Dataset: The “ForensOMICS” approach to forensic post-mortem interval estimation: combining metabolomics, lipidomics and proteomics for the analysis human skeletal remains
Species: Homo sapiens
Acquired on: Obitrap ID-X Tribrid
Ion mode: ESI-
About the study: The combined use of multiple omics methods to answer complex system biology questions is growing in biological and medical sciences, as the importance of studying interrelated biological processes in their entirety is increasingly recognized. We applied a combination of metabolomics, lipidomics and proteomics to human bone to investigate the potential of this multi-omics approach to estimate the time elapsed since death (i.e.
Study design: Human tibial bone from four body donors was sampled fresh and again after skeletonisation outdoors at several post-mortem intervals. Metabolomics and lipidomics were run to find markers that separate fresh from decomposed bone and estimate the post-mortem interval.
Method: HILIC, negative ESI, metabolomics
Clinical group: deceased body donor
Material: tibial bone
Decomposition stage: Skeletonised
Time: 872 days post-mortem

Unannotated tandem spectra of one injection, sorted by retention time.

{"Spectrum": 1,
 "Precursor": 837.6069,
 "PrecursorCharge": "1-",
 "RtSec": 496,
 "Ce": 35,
 "ms2": [[96.1120, 77], [99.9207, 88], [120.9912, 109], [186.1815, 139], [203.9375, 133], [213.9508, 134], [253.2159, 332], [274.7497, 137], [281.2466, 360], [434.1119, 151], [528.2882, 154], [571.9432, 151], [699.5583, 257], [700.5623, 281], [701.5607, 684], [757.9583, 162], [791.6172, 999]]}

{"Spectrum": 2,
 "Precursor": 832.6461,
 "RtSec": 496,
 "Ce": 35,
 "ms2": [[125.0964, 39], [168.0420, 27], [255.2315, 89], [256.2349, 21], [281.2469, 851], [283.2626, 325], [309.2781, 60], [508.3380, 30], [764.6081, 33], [772.5822, 999], [786.4423, 28]]}

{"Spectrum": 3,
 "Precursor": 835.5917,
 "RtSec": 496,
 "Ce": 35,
 "ms2": [[96.9595, 31], [98.0601, 22], [119.0399, 26], [125.0965, 226], [151.1117, 159], [151.8743, 30], [152.9913, 38], [169.1226, 46], [174.1431, 31], [187.0964, 49], [192.9421, 32], [213.1127, 67], [243.1223, 40], [255.2312, 127], [255.2456, 36], [270.3218, 38], [281.2469, 540], [282.2502, 92], [283.2633, 39], [309.2797, 38], [339.1492, 44], [407.4791, 41], [435.1391, 35], [454.4584, 37], [467.5040, 40], [511.9587, 43], [525.3773, 294], [551.3921, 100], [596.4385, 41], [627.5193, 44], [668.3686, 47], [699.5578, 848], [717.5688, 51], [775.5927, 177], [789.4482, 56], [789.6165, 999]]}

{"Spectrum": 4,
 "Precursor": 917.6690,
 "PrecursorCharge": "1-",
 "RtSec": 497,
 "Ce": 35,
 "ms2": [[98.1256, 106], [124.9138, 161], [185.8682, 193], [224.2772, 207], [252.1228, 293], [253.2160, 233], [254.2185, 212], [255.2315, 417], [256.2349, 260], [281.2469, 999], [298.8112, 195], [372.1513, 241], [390.4359, 205], [459.9871, 197], [493.6826, 210], [854.6558, 647], [872.6642, 259]]}

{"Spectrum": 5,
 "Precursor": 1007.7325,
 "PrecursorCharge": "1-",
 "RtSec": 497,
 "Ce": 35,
 "ms2": [[105.9019, 283], [115.0935, 203], [115.1340, 217], [153.0308, 295], [154.8246, 316], [255.2319, 697], [281.2466, 999], [387.3146, 399], [548.2667, 492], [571.3408, 410], [579.3729, 462]]}

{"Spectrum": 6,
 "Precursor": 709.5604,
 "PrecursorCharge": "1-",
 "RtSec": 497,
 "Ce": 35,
 "ms2": [[113.0246, 355], [124.3027, 86], [125.2278, 78], [125.3123, 74], [141.6978, 85], [154.2261, 88], [173.4032, 999], [173.4127, 273], [241.7171, 66], [304.0064, 68], [442.4431, 76]]}

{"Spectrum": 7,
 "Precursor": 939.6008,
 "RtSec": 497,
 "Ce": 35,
 "ms2": [[112.9850, 999], [132.8972, 261], [136.0852, 259], [185.8224, 355], [219.9643, 358], [249.2459, 370], [253.1389, 420], [255.2307, 360], [281.2462, 549], [420.8919, 430], [516.3371, 381], [681.9410, 387], [708.7949, 446], [751.6432, 412]]}

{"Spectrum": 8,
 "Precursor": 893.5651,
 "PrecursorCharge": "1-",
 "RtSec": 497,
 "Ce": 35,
 "ms2": [[96.0135, 11], [125.0807, 15], [125.0965, 20], [138.0773, 15], [204.0148, 19], [243.0533, 79], [244.1096, 19], [253.0375, 80], [255.2309, 34], [271.0482, 281], [281.2467, 59], [315.7686, 19], [327.0750, 26], [397.3988, 20], [463.2731, 44], [465.2870, 38], [481.2823, 53], [491.3044, 58], [507.2971, 28], [509.2773, 29], [535.2916, 46], [583.3132, 159], [609.3291, 183], [847.6618, 45], [893.5624, 999]]}

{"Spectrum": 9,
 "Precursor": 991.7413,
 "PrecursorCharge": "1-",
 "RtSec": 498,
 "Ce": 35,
 "ms2": [[112.9848, 69], [125.0967, 32], [246.2201, 29], [255.2317, 62], [279.2310, 38], [281.2469, 999], [282.2509, 45], [291.1953, 89], [293.2107, 236], [295.2261, 324], [297.2421, 168], [309.2053, 94], [311.2206, 61], [398.3626, 32], [629.0134, 33], [795.6344, 52], [945.6957, 40]]}

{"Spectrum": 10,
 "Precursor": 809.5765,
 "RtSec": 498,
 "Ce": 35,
 "ms2": [[97.0653, 39], [123.0808, 33], [125.0964, 604], [187.0965, 151], [243.1223, 56], [255.2315, 316], [261.1329, 109], [281.2470, 376], [499.3618, 279], [525.3774, 237], [763.6054, 999]]}

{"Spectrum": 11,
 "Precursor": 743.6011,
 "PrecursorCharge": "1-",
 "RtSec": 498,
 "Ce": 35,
 "ms2": [[100.0583, 266], [104.0692, 259], [111.0876, 308], [173.0486, 392], [193.0257, 453], [199.2318, 425], [240.0868, 476], [244.9489, 546], [255.1950, 478], [255.9636, 451], [267.2292, 458], [277.7148, 534], [345.1582, 469], [374.0608, 482], [551.0068, 567], [568.8150, 527], [697.3804, 999], [704.9141, 626], [743.6081, 905]]}

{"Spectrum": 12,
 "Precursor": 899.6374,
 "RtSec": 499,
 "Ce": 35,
 "ms2": [[97.0650, 38], [105.8901, 39], [110.1168, 45], [112.9849, 295], [125.0963, 262], [129.9790, 60], [152.8529, 51], [171.0086, 64], [255.2315, 260], [281.2470, 396], [371.7735, 82], [451.2463, 66], [461.7774, 65], [499.3631, 81], [525.3765, 91], [676.0510, 72], [763.6100, 114], [831.5931, 999]]}

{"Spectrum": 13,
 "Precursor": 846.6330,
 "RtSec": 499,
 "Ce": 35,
 "ms2": [[158.2014, 66], [168.0424, 97], [169.8683, 65], [260.2540, 79], [312.0722, 80], [351.9778, 71], [609.7975, 84], [683.6094, 80], [796.6391, 999], [846.6438, 103]]}

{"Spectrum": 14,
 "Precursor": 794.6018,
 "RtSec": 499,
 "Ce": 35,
 "ms2": [[95.0906, 49], [137.0289, 90], [140.8468, 74], [144.9493, 72], [168.0420, 105], [236.0851, 94], [302.7945, 93], [434.7008, 102], [673.0063, 115], [744.6075, 999]]}

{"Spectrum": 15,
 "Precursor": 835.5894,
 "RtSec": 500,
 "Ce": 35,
 "ms2": [[97.0652, 38], [123.0808, 29], [125.0964, 579], [187.0964, 165], [243.1223, 60], [261.1329, 112], [281.2469, 732], [525.3772, 507], [699.5574, 35], [789.6210, 999]]}

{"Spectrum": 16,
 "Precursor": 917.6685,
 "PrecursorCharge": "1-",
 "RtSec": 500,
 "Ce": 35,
 "ms2": [[101.8901, 205], [115.0756, 265], [125.0122, 241], [125.0370, 243], [128.0819, 251], [134.9478, 260], [162.7973, 303], [204.1887, 357], [211.1295, 290], [228.9847, 316], [233.0273, 368], [255.2309, 371], [278.8795, 342], [281.2468, 999], [432.1958, 341], [527.0983, 397], [555.7782, 369], [701.6124, 380], [719.7151, 435], [732.6600, 337], [854.6556, 695], [873.2612, 423]]}

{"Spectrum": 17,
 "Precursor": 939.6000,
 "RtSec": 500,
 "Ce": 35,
 "ms2": [[106.9588, 273], [112.9849, 809], [137.9257, 441], [181.1576, 392], [207.0851, 515], [214.9546, 402], [227.1997, 901], [253.2167, 648], [255.2310, 999], [281.2481, 699], [478.3385, 495], [524.0259, 481], [578.6652, 508], [761.4230, 768], [795.6282, 716], [824.1838, 470]]}

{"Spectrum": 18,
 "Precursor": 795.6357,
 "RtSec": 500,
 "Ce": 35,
 "ms2": [[97.0651, 28], [104.1422, 29], [107.8551, 33], [111.0807, 434], [122.0917, 31], [128.9150, 32], [137.0404, 39], [159.0197, 40], [168.0421, 58], [173.0807, 265], [218.8242, 62], [229.1069, 176], [247.1172, 181], [255.2314, 496], [280.2141, 46], [281.2471, 329], [283.2624, 61], [367.6924, 56], [485.3456, 395], [511.3620, 200], [687.8942, 63], [743.6070, 217], [749.5909, 999]]}

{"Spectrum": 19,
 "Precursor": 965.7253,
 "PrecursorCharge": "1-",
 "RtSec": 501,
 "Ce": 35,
 "ms2": [[102.9320, 67], [109.9848, 69], [149.0817, 79], [192.0281, 111], [233.0916, 98], [243.2721, 111], [255.2317, 999], [256.2350, 430], [281.2476, 127], [291.1956, 132], [293.2105, 191], [295.2259, 390], [296.2299, 231], [297.2427, 176], [309.2043, 145], [340.2124, 132], [487.7113, 111], [572.9465, 114]]}

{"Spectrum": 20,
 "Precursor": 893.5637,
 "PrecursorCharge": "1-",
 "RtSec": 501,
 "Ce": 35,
 "ms2": [[98.9033, 19], [104.0838, 24], [183.7751, 28], [185.8131, 33], [200.1159, 35], [204.1442, 36], [213.0366, 33], [228.8586, 32], [243.0535, 92], [253.0382, 73], [271.0485, 275], [282.0955, 33], [288.1666, 31], [291.6788, 33], [535.2971, 41], [548.4844, 40], [583.3141, 237], [609.3297, 126], [694.3731, 39], [764.8985, 41], [893.5631, 999]]}

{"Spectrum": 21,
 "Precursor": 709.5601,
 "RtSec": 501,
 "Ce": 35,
 "ms2": [[109.8518, 411], [113.0246, 999], [149.0242, 369], [149.9269, 337], [168.2099, 391], [196.0998, 434], [207.0645, 405], [314.1663, 407], [345.4119, 379], [517.1512, 421], [531.1390, 435], [573.8154, 444]]}

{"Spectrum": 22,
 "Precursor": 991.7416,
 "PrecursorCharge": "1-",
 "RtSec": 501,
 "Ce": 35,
 "ms2": [[112.9848, 89], [123.8511, 21], [149.8095, 24], [157.1732, 24], [169.9597, 29], [255.2332, 35], [256.0738, 32], [281.2469, 999], [291.1950, 50], [293.2107, 275], [295.2261, 312], [297.2423, 140], [309.2043, 43], [388.7828, 36], [503.0042, 36], [612.6222, 36], [795.6367, 37], [959.6714, 40]]}

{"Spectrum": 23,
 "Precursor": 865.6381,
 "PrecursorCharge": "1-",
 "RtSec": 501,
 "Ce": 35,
 "ms2": [[93.9528, 82], [141.1244, 96], [144.1906, 89], [146.8692, 99], [198.2432, 105], [206.7562, 108], [230.2648, 107], [255.2319, 168], [281.2463, 193], [282.2531, 117], [341.3774, 118], [360.3094, 134], [486.5812, 118], [605.9896, 137], [667.7510, 147], [779.8651, 115], [819.5811, 999]]}

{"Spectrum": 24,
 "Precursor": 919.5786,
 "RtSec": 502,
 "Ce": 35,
 "ms2": [[94.0751, 16], [115.0757, 25], [125.0965, 53], [135.0722, 22], [146.9410, 23], [187.0969, 30], [225.0247, 29], [243.0536, 59], [253.0376, 72], [255.2320, 71], [268.8016, 35], [269.2713, 31], [271.0483, 185], [281.2477, 102], [455.1147, 28], [486.7090, 36], [489.2873, 81], [491.3039, 90], [507.2986, 92], [535.2933, 62], [536.0594, 29], [590.6002, 30], [609.3297, 362], [722.5153, 31], [741.6044, 388], [814.5983, 31], [873.6981, 158], [919.5785, 999]]}

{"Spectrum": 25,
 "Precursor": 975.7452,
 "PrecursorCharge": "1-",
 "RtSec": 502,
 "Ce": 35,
 "ms2": [[104.9244, 112], [108.0744, 130], [111.9979, 161], [119.8563, 141], [125.0961, 280], [211.8805, 216], [281.2469, 999], [282.2493, 290], [288.1972, 242], [297.2414, 381], [347.9639, 338], [420.7216, 261], [590.3400, 211], [677.0386, 253], [790.6265, 539], [876.4050, 204], [892.4479, 266], [929.6741, 215]]}

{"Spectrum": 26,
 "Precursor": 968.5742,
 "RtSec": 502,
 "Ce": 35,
 "ms2": [[96.9224, 385], [218.0414, 731], [255.2308, 999], [256.2346, 774], [301.2055, 731], [302.2939, 802], [399.1963, 760], [601.8383, 852]]}

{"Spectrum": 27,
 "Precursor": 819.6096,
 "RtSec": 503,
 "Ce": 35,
 "ms2": [[93.9999, 34], [94.9133, 34], [109.8576, 37], [114.0939, 47], [126.1060, 54], [168.0419, 181], [256.2310, 71], [281.2466, 104], [301.3512, 64], [769.6199, 999]]}

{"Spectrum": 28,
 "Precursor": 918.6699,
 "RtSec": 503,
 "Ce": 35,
 "ms2": [[100.8772, 73], [115.0757, 999], [115.8906, 95], [116.0789, 152], [125.0963, 550], [125.1012, 104], [126.0995, 134], [133.9236, 104], [149.1283, 102], [151.1515, 91], [159.8095, 108], [172.9915, 104], [187.0962, 107], [200.9084, 131], [255.2317, 370], [256.2349, 210], [281.2473, 500], [282.2506, 165], [398.8456, 152], [426.4814, 151], [429.7499, 140], [490.9185, 132], [491.5729, 159], [499.3618, 179], [526.3806, 295], [764.6084, 888], [854.6572, 161]]}

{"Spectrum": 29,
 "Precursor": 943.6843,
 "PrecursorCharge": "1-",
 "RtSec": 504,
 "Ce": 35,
 "ms2": [[115.0757, 754], [125.0964, 312], [126.9704, 88], [130.9829, 112], [136.1481, 88], [140.1456, 86], [158.9778, 93], [162.8982, 104], [253.2156, 256], [255.2317, 782], [261.1344, 121], [279.2313, 559], [281.2471, 999], [287.1639, 197], [305.1735, 119], [331.0348, 119], [337.8696, 115], [518.0025, 114], [525.3769, 278], [566.6548, 125], [755.6420, 124], [789.6210, 386], [861.6583, 345], [879.6675, 792], [927.7098, 125]]}

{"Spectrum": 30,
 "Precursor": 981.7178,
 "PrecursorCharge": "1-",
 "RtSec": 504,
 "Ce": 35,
 "ms2": [[102.9925, 53], [112.9850, 74], [115.9193, 54], [159.1142, 82], [163.1005, 78], [171.1014, 104], [192.7761, 85], [209.1164, 114], [253.2153, 193], [255.2315, 999], [279.2313, 293], [281.2469, 652], [297.2420, 432], [307.1899, 262], [525.7714, 107], [714.8491, 95], [944.6780, 103], [981.7323, 277]]}

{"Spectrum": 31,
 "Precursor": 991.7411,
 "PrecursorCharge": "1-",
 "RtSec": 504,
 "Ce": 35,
 "ms2": [[112.9850, 58], [134.9478, 32], [153.8261, 32], [157.1679, 36], [164.1218, 36], [176.8175, 40], [218.8650, 39], [260.9224, 41], [262.2334, 42], [277.2155, 47], [279.2309, 55], [281.2470, 999], [291.1946, 123], [293.2109, 244], [295.2263, 286], [297.2417, 178], [309.2053, 73], [384.7693, 51], [431.3612, 47], [440.5388, 48], [443.0839, 46], [481.8851, 52], [644.5308, 56], [666.8203, 58], [737.1651, 55], [752.6403, 48]]}

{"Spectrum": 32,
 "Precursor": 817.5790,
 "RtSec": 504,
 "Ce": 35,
 "ms2": [[124.0674, 384], [132.1594, 398], [134.9406, 354], [151.1120, 627], [152.1151, 463], [156.9198, 366], [213.1115, 539], [270.0250, 560], [281.2466, 999], [282.2509, 877], [282.9546, 550], [295.0645, 510], [461.4671, 501], [474.4769, 503], [552.3939, 692], [553.4002, 533]]}

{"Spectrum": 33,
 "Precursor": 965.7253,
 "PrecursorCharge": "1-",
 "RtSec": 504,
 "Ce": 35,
 "ms2": [[106.0727, 29], [112.9849, 126], [122.8739, 42], [144.0171, 44], [209.1176, 58], [217.9376, 49], [253.2161, 190], [255.2315, 999], [263.3307, 59], [281.2467, 193], [291.1949, 110], [293.2107, 201], [295.2267, 272], [297.2419, 223], [309.2060, 89], [484.7409, 52], [512.8339, 61], [616.8119, 59], [962.1077, 58]]}

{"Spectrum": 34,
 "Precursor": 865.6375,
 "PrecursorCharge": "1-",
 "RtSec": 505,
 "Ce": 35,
 "ms2": [[108.0974, 71], [116.0769, 70], [129.9205, 80], [130.9024, 80], [159.0294, 93], [176.9237, 100], [255.2308, 133], [258.1139, 110], [281.2457, 209], [350.2711, 112], [416.6506, 105], [687.4850, 182], [805.6407, 161], [819.5815, 999]]}

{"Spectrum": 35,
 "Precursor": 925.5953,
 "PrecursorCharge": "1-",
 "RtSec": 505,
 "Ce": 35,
 "ms2": [[109.9720, 115], [112.9849, 340], [125.0965, 154], [187.8505, 147], [258.2143, 144], [281.2467, 765], [479.8931, 199], [542.8082, 193], [550.5175, 194], [725.1294, 178], [786.1808, 186], [857.6062, 999]]}

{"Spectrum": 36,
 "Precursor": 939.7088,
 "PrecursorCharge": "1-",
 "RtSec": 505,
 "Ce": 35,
 "ms2": [[96.0907, 158], [151.9892, 218], [209.1177, 249], [227.1997, 399], [253.2153, 679], [255.2312, 778], [281.2470, 999], [364.1577, 290], [377.3451, 270], [382.4291, 260], [476.1469, 304], [538.4855, 278], [706.3764, 260], [761.4159, 307], [893.6189, 365]]}

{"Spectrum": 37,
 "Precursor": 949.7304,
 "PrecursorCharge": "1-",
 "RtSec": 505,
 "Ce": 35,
 "ms2": [[125.0963, 237], [130.1394, 262], [174.2256, 230], [185.2240, 259], [255.2311, 999], [269.0223, 341], [278.0216, 294], [281.2455, 366], [295.2263, 423]]}

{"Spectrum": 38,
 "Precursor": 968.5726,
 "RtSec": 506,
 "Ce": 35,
 "ms2": [[207.8427, 351], [212.1711, 338], [229.0185, 370], [255.2316, 999], [356.2632, 400], [398.6743, 401], [421.7908, 419], [832.5933, 823], [865.1522, 533]]}

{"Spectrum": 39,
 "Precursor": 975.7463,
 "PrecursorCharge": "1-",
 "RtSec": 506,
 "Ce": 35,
 "ms2": [[110.9110, 184], [127.0150, 161], [139.1560, 156], [255.2310, 398], [281.2473, 999], [295.2264, 262], [497.1364, 267], [790.6254, 305]]}

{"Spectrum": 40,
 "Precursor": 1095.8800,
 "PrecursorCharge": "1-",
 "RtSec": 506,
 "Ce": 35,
 "ms2": [[125.0967, 772], [132.0467, 311], [132.0744, 274], [138.1413, 397], [174.9551, 804], [187.0964, 499], [234.8282, 379], [255.2313, 624], [281.2462, 971], [298.0111, 412], [391.4438, 408], [396.1605, 429], [450.7119, 474], [500.5974, 392], [621.3113, 425], [763.6042, 840], [764.6114, 727], [765.6136, 999], [898.5740, 428]]}
